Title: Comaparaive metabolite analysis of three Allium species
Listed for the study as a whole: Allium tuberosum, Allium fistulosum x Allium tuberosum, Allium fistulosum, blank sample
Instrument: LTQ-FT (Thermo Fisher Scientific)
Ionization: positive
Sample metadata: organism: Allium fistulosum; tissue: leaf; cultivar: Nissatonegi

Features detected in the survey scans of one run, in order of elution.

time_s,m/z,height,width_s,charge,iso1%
2325,613.165,1.5e4,15,-,-
2326,237.044,5.2e4,6,-,-
2326,142.097,2.1e4,24,-,-
2326,962.296,2.1e4,30,-,-
2326,563.055,1.6e4,20,-,-
2328,810.934,4.3e4,73,-,-
2328,810.876,3.6e4,80,-,-
2328,551.425,3.2e4,224,-,-
2328,1102.667,1.8e4,12,-,-
2328,539.146,1.6e4,24,-,-
2330,315.096,6.9e4,8,-,-
2330,845.317,2.2e4,17,-,-
2330,377.995,1.3e4,14,-,-
2333,810.379,3.8e4,55,-,-
2333,962.797,1.7e4,22,-,-
2335,541.281,3.1e4,47,-,-
2335,142.097,2.0e4,11,-,-
2335,406.138,1.3e4,136,-,-
2337,469.354,5.0e4,137,-,-
2337,465.127,4.1e4,127,-,-
2337,568.428,3.2e4,37,-,-
2337,409.031,2.8e4,39,-,-
2337,613.483,1.9e4,60,-,-
2337,227.983,1.5e4,43,-,-
2339,556.173,1.6e4,38,-,-
2339,275.201,1.4e4,8,-,-
2341,346.332,3.4e4,8,-,-
2341,378.040,3.2e4,8,-,-
2341,414.010,2.0e4,17,-,-
2341,327.008,1.7e4,13,-,-
2341,1409.125,1.5e4,15,-,-
2343,224.012,6.7e4,31,-,-
2343,481.157,1.7e4,17,-,-
2345,315.089,4.4e4,76,-,-
2345,318.089,2.1e4,17,-,-
2345,540.605,1.7e4,15,-,-
2348,955.400,5.1e4,13,1,57
2348,872.501,4.6e4,11,1,47
2348,882.434,4.3e4,9,-,-
2348,516.740,3.3e4,9,2,75
